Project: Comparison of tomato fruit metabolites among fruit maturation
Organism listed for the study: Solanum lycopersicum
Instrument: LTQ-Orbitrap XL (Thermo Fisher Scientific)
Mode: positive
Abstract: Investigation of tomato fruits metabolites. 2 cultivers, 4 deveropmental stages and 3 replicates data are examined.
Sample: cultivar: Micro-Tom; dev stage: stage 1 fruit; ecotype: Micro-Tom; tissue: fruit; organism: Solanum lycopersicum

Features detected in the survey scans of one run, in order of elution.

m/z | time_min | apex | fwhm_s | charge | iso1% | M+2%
436.400 | 61.31 | 5.1e4 | 45 | 1 | 23 | -
429.298 | 61.34 | 4.5e4 | 48 | - | - | -
151.096 | 61.40 | 1.6e5 | 54 | - | - | -
409.372 | 61.40 | 1.2e5 | 50 | - | - | -
235.175 | 61.40 | 4.2e4 | 52 | - | - | -
364.342 | 61.43 | 2.2e5 | 48 | - | - | -
282.285 | 61.45 | 6.5e4 | 10 | 1 | 18 | -
247.242 | 61.45 | 5.0e4 | 22 | 1 | 19 | -
365.345 | 61.51 | 4.7e4 | 50 | - | - | -
347.316 | 61.54 | 1.6e5 | 48 | 1 | 23 | -
265.253 | 61.54 | 9.4e4 | 26 | 1 | 19 | -
282.286 | 61.59 | 3.7e4 | 26 | - | - | -
107.070 | 61.77 | 5.3e4 | 49 | - | - | -
372.347 | 61.95 | 1.3e5 | 27 | 1 | 26 | -
235.187 | 62.09 | 4.0e4 | 44 | - | - | -
270.279 | 62.12 | 3.4e4 | 24 | 1 | 22 | -
235.176 | 62.35 | 4.3e4 | 30 | - | - | -
235.185 | 62.95 | 4.2e4 | 28 | - | - | -
154.990 | 63.15 | 4.1e4 | 2041 | - | - | -
102.091 | 63.18 | 2.4e5 | 36 | - | - | -
354.337 | 63.28 | 6.2e4 | 24 | 1 | 24 | -
235.185 | 63.31 | 5.0e4 | 24 | 1 | 19 | -
235.187 | 63.42 | 3.3e4 | 22 | - | - | -
102.091 | 63.45 | 2.0e5 | 52 | - | - | -
466.374 | 63.71 | 3.2e4 | 36 | - | - | -
235.174 | 63.71 | 3.0e4 | 28 | - | - | -
235.185 | 64.18 | 4.9e4 | 20 | - | - | -
102.091 | 64.21 | 1.9e5 | 420 | - | - | -
235.175 | 64.42 | 4.9e4 | 14 | - | - | -
235.175 | 64.85 | 4.4e4 | 26 | - | - | -
414.358 | 65.19 | 8.0e4 | 46 | 1 | 27 | -
235.174 | 65.25 | 3.3e4 | 10 | - | - | -
235.185 | 65.39 | 3.9e4 | 30 | - | - | -
235.176 | 65.46 | 4.2e4 | 22 | - | - | -
235.174 | 66.09 | 4.8e4 | 10 | - | - | -
235.189 | 66.09 | 3.7e4 | 12 | - | - | -
235.175 | 66.55 | 5.5e4 | 16 | - | - | -
235.186 | 66.55 | 4.7e4 | 29 | - | - | -
738.389 | 66.61 | 3.1e4 | 18 | 1 | 49 | -
1245.579 | 66.64 | 4.3e4 | 18 | 1 | 65 | 24
871.479 | 66.67 | 6.2e4 | 18 | 1 | 53 | 14
379.156 | 66.67 | 4.6e4 | 18 | - | - | -
1014.333 | 66.67 | 3.5e4 | 14 | 1 | 51 | 24
110.020 | 66.67 | 3.4e4 | 395 | - | - | -
1012.336 | 66.67 | 3.1e4 | 18 | 1 | 54 | -
682.363 | 66.70 | 5.3e4 | 18 | 1 | 35 | -
284.295 | 66.92 | 1.4e5 | 23 | 1 | 20 | -
199.180 | 67.05 | 3.0e4 | 42 | - | - | -
371.101 | 67.18 | 5.0e4 | 24 | 1 | 32 | 16
554.176 | 67.22 | 4.8e4 | 22 | 1 | 27 | 28
220.150 | 67.62 | 4.5e4 | 35 | - | - | -
443.268 | 67.65 | 8.0e4 | 39 | - | - | -
453.253 | 67.65 | 5.3e4 | 33 | - | - | -
235.175 | 67.65 | 3.3e4 | 30 | - | - | -
444.306 | 67.68 | 8.7e4 | 31 | - | - | -
427.290 | 67.68 | 3.9e4 | 35 | 1 | 21 | -
565.429 | 67.72 | 8.8e4 | 19 | 1 | 28 | -
267.268 | 67.72 | 4.8e4 | 33 | - | - | -
378.289 | 67.75 | 2.7e5 | 25 | 2 | 40 | -
341.305 | 67.75 | 2.4e5 | 25 | 1 | 24 | 4
557.443 | 67.75 | 1.9e5 | 19 | 2 | 62 | -
219.648 | 67.75 | 1.7e5 | 37 | - | - | -
248.148 | 67.75 | 1.5e5 | 33 | 2 | 24 | -
423.286 | 67.75 | 1.4e5 | 29 | 1 | 22 | -
370.300 | 67.75 | 1.3e5 | 23 | 2 | 52 | -
770.535 | 67.75 | 1.2e5 | 21 | 1 | 45 | 11
761.588 | 67.75 | 1.1e5 | 23 | 1 | 47 | 10
463.337 | 67.75 | 1.1e5 | 29 | 1 | 30 | -
549.454 | 67.75 | 9.5e4 | 19 | 2 | 72 | -
458.232 | 67.75 | 6.0e4 | 31 | 1 | 29 | -
199.135 | 67.75 | 5.9e4 | 35 | 2 | 23 | -
403.280 | 67.75 | 5.7e4 | 31 | 1 | 22 | -
249.148 | 67.75 | 5.3e4 | 29 | 2 | 31 | -
1125.684 | 67.75 | 4.1e4 | 45 | - | - | -
240.161 | 67.75 | 3.5e4 | 33 | - | - | -
736.597 | 67.75 | 3.3e4 | 13 | 2 | 96 | -
359.316 | 67.78 | 2.5e5 | 25 | 1 | 23 | -
386.275 | 67.78 | 2.4e5 | 23 | 2 | 50 | -
741.582 | 67.78 | 1.4e5 | 23 | 1 | 45 | 13
232.173 | 67.78 | 7.3e4 | 37 | 2 | 27 | -
227.634 | 67.78 | 7.0e4 | 31 | - | - | -
801.576 | 67.78 | 6.7e4 | 25 | 1 | 53 | -
188.000 | 67.78 | 6.7e4 | 35 | - | - | -
384.347 | 67.78 | 6.0e4 | 33 | - | - | -
387.275 | 67.78 | 5.2e4 | 21 | 1 | 39 | -
742.636 | 67.78 | 4.6e4 | 19 | 1 | 43 | -
376.342 | 67.78 | 3.7e4 | 25 | 1 | 32 | -
653.590 | 67.78 | 3.6e4 | 27 | 1 | 54 | -
462.317 | 67.78 | 3.3e4 | 33 | - | - | -
565.931 | 67.81 | 7.6e4 | 17 | 1 | 18 | -
338.342 | 67.88 | 5.6e4 | 37 | - | - | -
429.279 | 67.88 | 5.1e4 | 35 | - | - | -
235.175 | 68.01 | 3.4e4 | 41 | - | - | -
310.310 | 68.10 | 3.6e4 | 26 | 1 | 24 | -
235.176 | 68.20 | 4.4e4 | 20 | - | - | -
235.185 | 68.37 | 4.2e4 | 22 | - | - | -
235.186 | 68.80 | 4.2e4 | 10 | - | - | -
551.351 | 68.87 | 4.9e4 | 951 | - | - | -
534.937 | 69.03 | 7.1e4 | 1039 | - | - | -
235.175 | 69.43 | 3.5e4 | 16 | - | - | -
